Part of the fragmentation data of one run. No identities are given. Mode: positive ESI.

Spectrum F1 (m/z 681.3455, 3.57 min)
681.352 | 999
253.152 | 758
236.129 | 319
429.198 | 209
254.153 | 187
401.208 | 178
416.195 | 177
120.085 | 152
175.121 | 123
622.029 | 120

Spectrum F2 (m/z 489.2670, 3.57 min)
199.145 | 999
145.063 | 281
120.086 | 258
200.147 | 234
231.133 | 168
236.132 | 152
116.076 | 150
155.117 | 123
227.138 | 122
307.161 | 109

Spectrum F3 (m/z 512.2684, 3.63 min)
206.119 | 999
277.191 | 267
294.213 | 267
175.120 | 244
184.072 | 240
120.083 | 191
176.108 | 187
180.110 | 185
155.121 | 184
116.075 | 175

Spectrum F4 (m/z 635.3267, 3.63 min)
263.139 | 999
323.159 | 267
621.318 | 245
359.178 | 229
470.229 | 227
377.188 | 215
555.282 | 203
585.290 | 195
341.168 | 187
295.164 | 165

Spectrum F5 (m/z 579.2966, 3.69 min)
176.092 | 999
289.175 | 488
253.153 | 476
317.172 | 349
293.082 | 307
116.073 | 295
263.138 | 245
188.144 | 154
579.296 | 151
269.187 | 147

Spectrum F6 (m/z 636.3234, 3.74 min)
263.139 | 999
585.290 | 339
323.158 | 294
470.225 | 280
621.310 | 256
374.194 | 246
377.189 | 234
440.213 | 229
346.196 | 226
555.279 | 217

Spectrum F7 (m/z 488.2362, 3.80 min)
166.052 | 999
138.058 | 282
122.065 | 210
120.085 | 195
217.133 | 144
126.057 | 126
108.049 | 113
295.169 | 90
167.055 | 71
148.042 | 69

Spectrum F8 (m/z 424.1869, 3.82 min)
180.103 | 999
181.105 | 135
124.081 | 117
254.066 | 80
120.087 | 73
159.098 | 63
272.073 | 55
137.065 | 47
138.095 | 46
136.069 | 46

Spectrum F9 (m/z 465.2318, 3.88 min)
465.236 | 999
254.071 | 187
272.080 | 173
120.083 | 157
156.080 | 108
359.134 | 106
110.073 | 103
116.076 | 99
377.142 | 98
107.093 | 88

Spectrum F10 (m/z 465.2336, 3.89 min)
465.234 | 999
254.068 | 137
272.078 | 99
156.075 | 89
359.126 | 61
379.154 | 60
361.144 | 54
110.076 | 52
120.089 | 51
250.142 | 50

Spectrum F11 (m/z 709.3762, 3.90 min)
709.381 | 999
267.170 | 401
443.217 | 290
250.146 | 150
263.139 | 130
180.103 | 120
444.219 | 108
426.194 | 107
268.177 | 70
116.071 | 63

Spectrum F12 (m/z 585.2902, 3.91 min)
166.052 | 999
585.289 | 226
295.165 | 180
138.058 | 118
167.055 | 87
122.065 | 73
251.139 | 57
541.263 | 52
120.085 | 48
263.139 | 47

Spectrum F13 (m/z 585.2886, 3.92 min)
166.051 | 999
295.164 | 257
585.293 | 239
138.058 | 155
167.055 | 106
120.083 | 81
277.157 | 68
122.065 | 66
251.138 | 59
541.264 | 51

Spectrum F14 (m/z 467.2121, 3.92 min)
467.212 | 999
156.079 | 126
465.237 | 120
110.075 | 84
361.138 | 73
254.070 | 64
120.086 | 35
107.055 | 32
218.049 | 30
452.188 | 29

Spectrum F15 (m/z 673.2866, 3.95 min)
673.292 | 999
344.172 | 769
469.254 | 332
548.199 | 305
343.164 | 284
345.172 | 142
549.204 | 90
177.056 | 77
470.254 | 73
371.157 | 53

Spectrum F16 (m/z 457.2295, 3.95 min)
206.118 | 999
126.095 | 385
107.054 | 358
144.105 | 233
309.180 | 225
116.074 | 152
98.064 | 151
292.165 | 148
202.055 | 132
184.047 | 131

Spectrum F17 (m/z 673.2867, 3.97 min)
673.289 | 999
344.172 | 537
469.257 | 297
548.205 | 274
343.164 | 216
470.263 | 176
263.136 | 134
345.164 | 131
197.124 | 111
177.049 | 107

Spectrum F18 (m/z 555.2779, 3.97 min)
136.042 | 999
265.154 | 155
137.045 | 119
555.282 | 95
221.127 | 90
511.253 | 42
116.073 | 38
180.101 | 35
249.124 | 35
266.153 | 32

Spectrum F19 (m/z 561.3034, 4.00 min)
120.086 | 999
411.198 | 554
207.116 | 404
274.117 | 400
180.103 | 355
217.098 | 303
292.128 | 299
235.108 | 280
263.132 | 195
319.138 | 175

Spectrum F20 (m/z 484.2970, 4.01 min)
484.297 | 999
156.080 | 682
438.289 | 578
110.074 | 543
116.070 | 183
464.315 | 173
482.283 | 166
439.297 | 162
83.070 | 156
187.146 | 145

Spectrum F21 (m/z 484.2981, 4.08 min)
484.297 | 999
110.075 | 459
156.078 | 317
438.291 | 296
466.296 | 272
175.123 | 181
420.280 | 166
187.147 | 130
293.215 | 128
439.295 | 112

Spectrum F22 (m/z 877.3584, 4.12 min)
877.361 | 999
263.134 | 144
303.166 | 137
373.151 | 114
215.137 | 112
369.233 | 101
159.079 | 100
501.201 | 99
237.162 | 96
367.137 | 90

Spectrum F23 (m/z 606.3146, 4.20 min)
206.118 | 999
440.252 | 540
359.157 | 433
277.190 | 431
441.251 | 397
458.261 | 393
263.138 | 318
466.236 | 284
299.138 | 266
327.141 | 249

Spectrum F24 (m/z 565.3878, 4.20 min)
565.388 | 999
563.354 | 515
180.105 | 240
175.123 | 189
562.269 | 153
263.142 | 145
120.089 | 133
192.105 | 133
484.323 | 124
215.143 | 122

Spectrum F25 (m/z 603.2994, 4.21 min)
206.118 | 999
440.250 | 518
458.264 | 435
277.191 | 328
263.142 | 201
229.150 | 163
295.164 | 137
236.126 | 133
207.119 | 117
107.054 | 96

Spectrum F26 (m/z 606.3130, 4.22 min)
206.118 | 999
440.251 | 731
277.192 | 599
458.261 | 498
441.251 | 270
207.122 | 180
299.139 | 153
278.194 | 149
606.314 | 126
359.166 | 122

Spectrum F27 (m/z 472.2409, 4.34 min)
180.103 | 999
181.106 | 127
303.171 | 110
168.069 | 70
347.161 | 69
247.085 | 39
369.200 | 39
351.182 | 36
124.078 | 30
138.093 | 23

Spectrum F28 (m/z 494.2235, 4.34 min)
184.075 | 999
202.084 | 488
120.084 | 322
494.224 | 278
203.089 | 211
116.076 | 149
180.105 | 116
201.100 | 108
191.054 | 107
156.080 | 104

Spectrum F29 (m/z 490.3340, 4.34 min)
120.084 | 999
233.165 | 418
116.075 | 360
490.334 | 293
261.162 | 270
180.105 | 205
146.065 | 150
410.244 | 149
147.122 | 148
85.033 | 146

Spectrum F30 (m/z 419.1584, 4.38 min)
419.159 | 999
289.101 | 339
165.092 | 251
212.167 | 138
180.108 | 105
229.083 | 101
295.145 | 96
228.157 | 95
301.112 | 94
359.221 | 88

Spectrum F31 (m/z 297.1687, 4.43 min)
285.159 | 999
164.074 | 594
124.080 | 522
110.064 | 328
136.078 | 266
211.120 | 257
125.085 | 250
212.132 | 197
286.161 | 197
283.144 | 185

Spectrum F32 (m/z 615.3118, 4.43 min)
365.144 | 999
615.310 | 783
366.152 | 513
490.228 | 496
491.236 | 407
613.298 | 371
202.085 | 286
325.152 | 241
313.152 | 214
492.249 | 185

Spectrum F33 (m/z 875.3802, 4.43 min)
875.382 | 999
374.243 | 107
593.344 | 105
447.271 | 95
591.320 | 89
873.353 | 85
448.273 | 84
594.328 | 56
233.131 | 50
587.265 | 44

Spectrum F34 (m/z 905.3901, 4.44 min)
905.393 | 999
593.335 | 30
229.154 | 15
903.370 | 15
591.315 | 12
594.333 | 11
461.172 | 10
511.296 | 10
489.315 | 10
374.245 | 9

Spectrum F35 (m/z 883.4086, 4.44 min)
617.248 | 999
323.091 | 397
618.251 | 359
439.183 | 228
589.255 | 206
883.403 | 98
493.198 | 95
619.246 | 78
324.094 | 74
267.168 | 64

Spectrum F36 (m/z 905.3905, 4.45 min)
905.391 | 999
903.376 | 80
482.225 | 42
593.339 | 40
325.105 | 29
591.312 | 24
591.277 | 21
353.107 | 17
459.153 | 16
511.298 | 15

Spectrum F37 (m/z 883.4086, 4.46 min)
617.247 | 999
618.250 | 444
323.091 | 395
439.185 | 287
589.255 | 151
615.233 | 112
315.133 | 108
619.252 | 99
493.201 | 82
616.235 | 80

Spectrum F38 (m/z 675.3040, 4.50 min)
383.127 | 999
180.103 | 980
384.128 | 204
470.267 | 103
181.109 | 72
385.126 | 56
673.278 | 54
177.057 | 52
303.167 | 46
305.179 | 43

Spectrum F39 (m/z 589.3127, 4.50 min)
343.164 | 999
344.169 | 259
466.233 | 67
467.240 | 53
589.317 | 34
468.247 | 34
345.171 | 20
469.252 | 16
180.101 | 11

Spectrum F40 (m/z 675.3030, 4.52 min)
383.127 | 999
180.104 | 858
384.131 | 190
470.262 | 138
181.111 | 132
385.122 | 91
305.186 | 77
343.158 | 36
471.257 | 36
673.384 | 35

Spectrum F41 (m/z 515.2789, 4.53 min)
515.284 | 999
180.108 | 263
130.093 | 114
126.025 | 113
149.134 | 106
187.108 | 104
513.281 | 102
135.117 | 101
116.072 | 99
159.122 | 91

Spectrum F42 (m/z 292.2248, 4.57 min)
274.216 | 999
292.224 | 506
120.083 | 388
176.144 | 379
246.217 | 305
163.139 | 182
107.078 | 179
275.223 | 150
190.160 | 94
79.065 | 86

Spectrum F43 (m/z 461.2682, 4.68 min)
389.248 | 999
144.103 | 290
171.124 | 110
390.247 | 105
251.109 | 82
183.139 | 75
180.107 | 72
84.086 | 67
177.163 | 62
427.260 | 62

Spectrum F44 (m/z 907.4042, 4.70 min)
907.410 | 999
905.385 | 67
180.103 | 45
467.261 | 35
641.243 | 32
211.142 | 30
516.320 | 27
293.212 | 26
191.075 | 26
86.100 | 26

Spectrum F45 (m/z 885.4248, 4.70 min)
267.169 | 999
619.265 | 695
268.174 | 360
885.433 | 234
250.147 | 183
620.266 | 179
353.099 | 155
621.280 | 85
465.204 | 65
325.104 | 54

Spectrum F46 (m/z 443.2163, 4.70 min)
137.061 | 999
250.143 | 758
267.171 | 583
371.253 | 256
441.240 | 224
177.056 | 197
217.049 | 141
325.104 | 141
427.249 | 139
211.132 | 132

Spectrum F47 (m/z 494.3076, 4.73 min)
180.103 | 999
204.068 | 598
312.194 | 437
369.147 | 220
330.205 | 188
166.090 | 147
245.146 | 144
146.061 | 129
136.080 | 112
370.142 | 111

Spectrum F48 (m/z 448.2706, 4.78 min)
151.077 | 999
142.125 | 362
152.083 | 158
245.111 | 153
151.115 | 109
259.123 | 103
161.131 | 102
131.091 | 101
255.207 | 101
448.267 | 94

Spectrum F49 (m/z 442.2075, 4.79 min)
137.063 | 999
351.085 | 314
267.170 | 193
138.065 | 170
177.058 | 164
422.166 | 154
325.101 | 115
439.186 | 107
250.143 | 106
352.082 | 106

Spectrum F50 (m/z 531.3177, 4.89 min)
142.942 | 999
529.307 | 320
241.188 | 303
483.270 | 213
413.263 | 186
435.257 | 184
529.350 | 175
225.161 | 157
355.259 | 150
253.149 | 140

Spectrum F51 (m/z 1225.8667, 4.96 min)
817.579 | 999
818.582 | 517
373.272 | 298
391.282 | 232
819.585 | 158
409.292 | 146
355.261 | 85
392.286 | 71
374.274 | 70
410.296 | 32

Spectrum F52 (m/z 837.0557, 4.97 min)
431.274 | 999
432.277 | 188
373.272 | 178
632.411 | 118
426.319 | 102
632.914 | 100
355.262 | 99
391.282 | 53
374.276 | 50
449.285 | 42

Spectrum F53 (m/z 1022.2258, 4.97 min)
373.272 | 999
817.581 | 577
391.283 | 539
355.261 | 328
818.584 | 287
374.275 | 249
409.293 | 191
392.286 | 176
356.267 | 91
819.588 | 78

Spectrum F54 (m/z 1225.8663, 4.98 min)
817.582 | 999
818.585 | 509
373.272 | 361
391.282 | 269
819.591 | 148
409.293 | 135
355.261 | 100
374.275 | 88
392.286 | 70
410.297 | 37

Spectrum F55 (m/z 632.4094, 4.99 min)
355.260 | 999
373.272 | 599
431.274 | 499
356.263 | 308
374.276 | 188
632.411 | 109
432.278 | 97
337.252 | 94
465.255 | 74
180.101 | 73

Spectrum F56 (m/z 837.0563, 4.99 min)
431.275 | 999
432.278 | 200
373.273 | 149
426.319 | 115
355.262 | 89
429.260 | 78
632.410 | 46
391.283 | 42
632.914 | 40
374.276 | 32

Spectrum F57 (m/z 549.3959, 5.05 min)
549.396 | 999
175.121 | 184
445.202 | 104
547.353 | 100
531.398 | 55
158.099 | 48
427.187 | 45
355.262 | 36
546.322 | 35
547.288 | 34

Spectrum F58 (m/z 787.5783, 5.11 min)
379.294 | 999
361.283 | 492
362.288 | 141
380.295 | 122
177.057 | 48
344.248 | 36
379.194 | 33
290.214 | 32
344.270 | 30
381.307 | 28

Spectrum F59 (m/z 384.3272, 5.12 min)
348.289 | 999
349.292 | 276
365.309 | 225
133.102 | 206
95.090 | 205
93.074 | 182
135.119 | 182
107.091 | 161
121.103 | 156
105.073 | 153

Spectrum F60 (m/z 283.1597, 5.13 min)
159.117 | 999
215.120 | 878
133.104 | 827
269.109 | 813
224.125 | 697
206.116 | 682
147.120 | 676
271.123 | 559
145.106 | 480
183.086 | 475

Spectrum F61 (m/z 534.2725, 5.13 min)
465.251 | 999
447.241 | 993
429.224 | 454
483.260 | 440
484.261 | 302
466.254 | 274
448.239 | 256
531.345 | 247
411.219 | 185
430.240 | 163

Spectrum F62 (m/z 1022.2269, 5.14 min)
391.282 | 999
817.581 | 589
373.272 | 436
818.585 | 351
392.286 | 264
374.275 | 120
819.586 | 105
355.262 | 94
393.288 | 42
375.276 | 23

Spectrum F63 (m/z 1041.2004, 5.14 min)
632.414 | 999
837.060 | 668
632.915 | 657
836.556 | 639
837.559 | 415
633.413 | 315
391.283 | 203
838.064 | 145
633.920 | 139
861.541 | 127

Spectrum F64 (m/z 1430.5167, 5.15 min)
817.580 | 999
818.585 | 499
819.587 | 140
391.283 | 88
373.273 | 39
820.582 | 25
392.285 | 24
1226.863 | 19
1225.862 | 18
374.274 | 12

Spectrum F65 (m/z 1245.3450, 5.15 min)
839.563 | 999
837.058 | 772
836.556 | 701
837.560 | 495
840.566 | 424
431.274 | 325
426.319 | 270
838.061 | 157
817.577 | 123
632.412 | 98

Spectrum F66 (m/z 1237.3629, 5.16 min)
817.579 | 999
839.562 | 816
391.283 | 647
818.584 | 511
840.566 | 448
431.276 | 381
373.270 | 249
426.319 | 201
392.283 | 147
432.273 | 107

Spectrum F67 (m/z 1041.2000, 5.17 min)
632.409 | 999
632.909 | 764
836.560 | 633
837.053 | 584
373.275 | 510
391.281 | 507
633.407 | 490
837.567 | 367
838.062 | 208
633.917 | 153

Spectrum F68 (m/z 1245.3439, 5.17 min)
839.565 | 999
431.276 | 492
840.563 | 444
837.064 | 408
391.282 | 302
426.317 | 284
837.549 | 225
836.569 | 209
427.326 | 143
841.577 | 130

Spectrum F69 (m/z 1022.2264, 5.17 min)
391.281 | 999
373.273 | 540
817.580 | 362
392.284 | 245
374.275 | 230
818.585 | 209
618.233 | 112
616.221 | 98
819.590 | 71
355.259 | 64

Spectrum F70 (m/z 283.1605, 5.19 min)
224.124 | 999
206.113 | 658
215.119 | 585
105.073 | 510
159.120 | 486
147.119 | 483
269.104 | 424
161.133 | 372
133.105 | 350
269.192 | 347

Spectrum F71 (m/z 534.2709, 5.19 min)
465.252 | 999
447.241 | 684
466.251 | 341
483.262 | 306
429.228 | 260
448.242 | 225
411.222 | 157
484.264 | 140
531.364 | 128
531.331 | 125

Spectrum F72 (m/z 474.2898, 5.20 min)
431.276 | 999
432.277 | 356
355.262 | 117
447.240 | 73
433.276 | 65
465.257 | 62
159.120 | 38
437.346 | 33
472.328 | 29
356.268 | 28

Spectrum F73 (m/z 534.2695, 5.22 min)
465.251 | 999
447.240 | 933
483.261 | 454
532.367 | 175
448.245 | 144
429.227 | 136
531.326 | 132
355.269 | 106
511.249 | 104
484.255 | 101

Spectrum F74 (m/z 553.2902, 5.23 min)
553.294 | 999
85.034 | 419
274.110 | 272
201.166 | 265
183.064 | 251
145.106 | 214
355.262 | 206
117.073 | 203
130.089 | 199
187.148 | 190

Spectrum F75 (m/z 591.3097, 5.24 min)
413.267 | 999
180.104 | 566
414.266 | 452
183.026 | 438
303.168 | 167
415.276 | 166
431.275 | 140
478.267 | 138
253.158 | 131
408.219 | 114

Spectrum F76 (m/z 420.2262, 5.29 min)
295.145 | 999
166.088 | 213
180.107 | 158
130.068 | 148
164.070 | 105
145.108 | 105
247.143 | 88
168.093 | 78
173.095 | 72
132.072 | 71

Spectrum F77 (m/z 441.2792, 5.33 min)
441.274 | 999
149.095 | 143
263.073 | 126
281.086 | 91
133.106 | 85
129.062 | 85
180.108 | 79
135.119 | 78
117.039 | 72
361.276 | 69

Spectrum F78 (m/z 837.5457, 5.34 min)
431.275 | 999
429.258 | 658
430.261 | 260
432.275 | 173
447.270 | 69
373.265 | 63
433.156 | 34
433.268 | 34
427.246 | 32
447.194 | 29

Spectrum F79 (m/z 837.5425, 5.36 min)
431.274 | 999
429.258 | 902
430.262 | 244
432.277 | 219
373.271 | 146
355.263 | 102
449.285 | 74
426.317 | 57
431.203 | 42
356.262 | 38

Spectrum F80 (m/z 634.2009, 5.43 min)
536.237 | 999
537.240 | 294
534.223 | 278
520.260 | 230
502.260 | 162
535.217 | 144
147.052 | 125
395.246 | 124
554.229 | 120
355.268 | 117

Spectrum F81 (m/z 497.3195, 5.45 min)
497.322 | 999
210.088 | 240
126.026 | 199
337.249 | 198
81.076 | 190
467.283 | 179
133.104 | 150
209.119 | 143
151.115 | 136
184.067 | 131

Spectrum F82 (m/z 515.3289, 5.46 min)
515.335 | 999
184.072 | 316
393.125 | 290
467.268 | 227
449.261 | 171
431.243 | 142
513.358 | 134
497.303 | 123
513.298 | 89
214.034 | 88

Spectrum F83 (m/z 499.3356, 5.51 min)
499.335 | 999
497.319 | 101
187.038 | 88
333.241 | 78
255.173 | 69
210.153 | 59
209.116 | 54
497.274 | 53
133.109 | 47
184.190 | 47

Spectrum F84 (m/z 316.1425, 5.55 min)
180.103 | 999
240.055 | 329
258.065 | 196
222.047 | 153
124.076 | 95
241.057 | 79
242.072 | 64
181.114 | 56
138.094 | 54
204.038 | 47

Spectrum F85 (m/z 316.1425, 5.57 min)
180.104 | 999
240.054 | 203
258.064 | 187
242.074 | 175
181.107 | 136
138.097 | 96
241.058 | 85
222.044 | 80
124.081 | 68
135.118 | 46

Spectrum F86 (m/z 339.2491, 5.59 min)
180.103 | 999
242.068 | 351
240.053 | 314
181.106 | 153
224.061 | 138
258.065 | 138
120.083 | 121
138.094 | 120
206.048 | 118
121.093 | 95

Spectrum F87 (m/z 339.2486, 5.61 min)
180.103 | 999
242.070 | 395
240.054 | 240
258.064 | 178
224.060 | 164
206.049 | 163
124.078 | 93
181.107 | 93
120.085 | 92
204.035 | 87

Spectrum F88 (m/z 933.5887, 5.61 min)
617.331 | 999
615.315 | 467
618.331 | 289
616.319 | 176
619.342 | 168
313.152 | 154
325.152 | 121
303.169 | 71
315.168 | 64
520.266 | 56

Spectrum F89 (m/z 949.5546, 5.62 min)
633.296 | 999
631.278 | 493
632.289 | 202
634.293 | 191
635.305 | 160
303.171 | 132
536.234 | 90
617.334 | 65
180.102 | 60
637.302 | 49

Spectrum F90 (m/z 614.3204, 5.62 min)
313.152 | 999
325.150 | 647
180.103 | 276
303.169 | 222
315.167 | 156
202.085 | 146
314.155 | 136
326.155 | 112
327.168 | 92
208.062 | 82

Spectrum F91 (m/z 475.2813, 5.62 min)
180.105 | 999
303.172 | 288
347.127 | 245
365.139 | 220
181.106 | 155
431.275 | 155
367.156 | 103
449.256 | 102
304.174 | 100
355.171 | 79

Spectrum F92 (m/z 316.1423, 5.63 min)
180.103 | 999
240.055 | 260
258.065 | 234
242.070 | 228
181.107 | 94
138.093 | 84
124.078 | 74
224.059 | 66
222.046 | 54
214.075 | 49

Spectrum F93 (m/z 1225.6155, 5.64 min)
1225.624 | 999
631.281 | 975
1223.614 | 617
632.285 | 429
303.170 | 266
633.297 | 262
615.315 | 185
936.363 | 162
637.299 | 146
634.297 | 135

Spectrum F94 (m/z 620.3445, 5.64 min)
202.084 | 999
315.167 | 957
313.151 | 737
325.151 | 391
327.166 | 282
314.154 | 278
316.170 | 204
230.043 | 204
203.088 | 176
326.155 | 152

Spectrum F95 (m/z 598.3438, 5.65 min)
180.103 | 999
181.106 | 173
303.170 | 162
162.057 | 107
208.062 | 77
304.173 | 63
190.051 | 56
305.183 | 31
470.263 | 24
124.078 | 21

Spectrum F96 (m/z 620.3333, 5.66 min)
202.084 | 999
315.167 | 948
313.151 | 893
230.043 | 594
325.151 | 453
314.153 | 337
327.166 | 217
203.088 | 207
326.152 | 198
316.170 | 176

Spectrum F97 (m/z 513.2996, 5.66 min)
180.103 | 999
303.168 | 335
365.137 | 313
367.153 | 206
347.122 | 195
511.293 | 157
181.107 | 149
465.254 | 131
366.134 | 92
349.139 | 70

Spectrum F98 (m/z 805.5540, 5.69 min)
413.265 | 999
415.280 | 263
414.270 | 235
357.273 | 66
411.244 | 53
416.284 | 47
369.264 | 35
417.282 | 30
180.101 | 30
373.272 | 29

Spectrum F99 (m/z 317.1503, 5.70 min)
180.104 | 999
242.072 | 285
258.066 | 256
240.052 | 225
124.077 | 103
159.120 | 89
206.050 | 76
214.076 | 68
153.095 | 61
125.049 | 59

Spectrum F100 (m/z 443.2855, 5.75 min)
443.284 | 999
153.102 | 205
235.105 | 130
425.278 | 66
85.030 | 32
257.183 | 28
337.199 | 26
373.219 | 26
109.107 | 25
180.091 | 25

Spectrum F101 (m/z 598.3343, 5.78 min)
162.057 | 999
180.103 | 719
208.061 | 716
190.051 | 544
462.265 | 323
337.251 | 199
303.169 | 130
181.106 | 129
163.061 | 122
191.055 | 81

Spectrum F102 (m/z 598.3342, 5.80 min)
180.103 | 999
162.056 | 317
208.063 | 316
462.266 | 256
337.249 | 186
190.050 | 150
181.110 | 142
463.265 | 109
303.166 | 107
227.143 | 72

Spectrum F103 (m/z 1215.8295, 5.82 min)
823.537 | 999
824.539 | 392
821.522 | 166
825.537 | 117
822.528 | 105
1215.834 | 74
431.280 | 66
435.176 | 37
357.271 | 35
358.287 | 34

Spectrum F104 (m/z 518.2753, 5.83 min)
431.244 | 999
449.257 | 970
413.233 | 685
467.265 | 598
450.259 | 289
495.259 | 215
432.251 | 194
468.267 | 179
414.237 | 165
515.346 | 124

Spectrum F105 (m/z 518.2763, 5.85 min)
447.240 | 999
465.255 | 998
431.247 | 645
413.237 | 596
449.254 | 586
429.230 | 539
466.251 | 463
467.273 | 383
448.244 | 327
432.244 | 284

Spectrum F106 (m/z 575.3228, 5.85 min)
271.181 | 999
299.175 | 328
319.183 | 178
272.181 | 155
172.116 | 107
229.158 | 101
158.098 | 99
206.099 | 97
300.176 | 95
413.260 | 70

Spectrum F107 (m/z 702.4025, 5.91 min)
333.180 | 999
334.181 | 139
474.257 | 139
229.154 | 115
287.174 | 89
587.343 | 70
184.073 | 64
475.262 | 59
699.387 | 59
288.172 | 54

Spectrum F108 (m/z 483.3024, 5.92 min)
483.305 | 999
228.048 | 423
435.252 | 223
209.115 | 216
189.129 | 163
341.129 | 154
203.055 | 128
335.185 | 121
274.051 | 116
481.325 | 113

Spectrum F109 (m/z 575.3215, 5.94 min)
271.179 | 999
299.175 | 446
319.183 | 236
272.180 | 220
229.155 | 122
158.098 | 116
347.177 | 111
412.256 | 111
206.097 | 95
172.116 | 92

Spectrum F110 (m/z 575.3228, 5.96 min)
271.179 | 999
299.174 | 383
272.182 | 191
319.183 | 155
172.115 | 125
124.115 | 111
158.097 | 91
229.153 | 76
300.174 | 71
206.101 | 65

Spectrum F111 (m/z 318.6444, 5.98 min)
282.027 | 999
256.049 | 310
165.094 | 234
238.038 | 221
300.040 | 215
264.021 | 187
246.007 | 179
145.105 | 126
107.090 | 117
228.052 | 117

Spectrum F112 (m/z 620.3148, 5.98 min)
230.043 | 999
620.319 | 602
413.265 | 233
231.047 | 97
520.270 | 63
414.269 | 62
208.062 | 59
540.008 | 49
431.278 | 41
484.249 | 37

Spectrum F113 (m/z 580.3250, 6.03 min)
146.063 | 999
192.066 | 444
174.057 | 423
208.062 | 416
162.057 | 368
355.266 | 256
356.263 | 180
147.068 | 136
190.049 | 132
245.153 | 96

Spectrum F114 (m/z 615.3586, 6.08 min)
208.062 | 999
462.265 | 622
190.053 | 463
162.058 | 460
148.004 | 456
520.272 | 437
484.244 | 330
313.155 | 279
502.258 | 277
337.247 | 244

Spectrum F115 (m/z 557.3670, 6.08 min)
301.227 | 999
188.144 | 443
154.161 | 260
555.250 | 170
302.229 | 153
329.220 | 153
109.108 | 105
229.160 | 74
277.196 | 56
189.143 | 54

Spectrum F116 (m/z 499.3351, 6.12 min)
499.336 | 999
497.348 | 157
335.187 | 85
353.193 | 75
497.289 | 75
175.147 | 75
119.089 | 68
399.253 | 67
177.058 | 63
131.092 | 61

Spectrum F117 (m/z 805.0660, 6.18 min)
415.280 | 999
608.419 | 308
608.921 | 282
416.284 | 187
433.291 | 170
357.277 | 169
609.423 | 117
410.325 | 105
375.288 | 60
358.281 | 50

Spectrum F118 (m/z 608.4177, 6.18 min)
357.278 | 999
358.281 | 279
449.256 | 76
608.424 | 69
467.267 | 58
339.266 | 56
359.282 | 47
412.273 | 39
450.258 | 28
403.268 | 24

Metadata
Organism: Mus musculus
MS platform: maXis 4G
Preparation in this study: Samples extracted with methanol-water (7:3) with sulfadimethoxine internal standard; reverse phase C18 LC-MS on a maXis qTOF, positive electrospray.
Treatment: vehicle
Material: feces
Time: time point 1
Extract: methanol-water (7:3)
Title: Bile acids gavage experiment
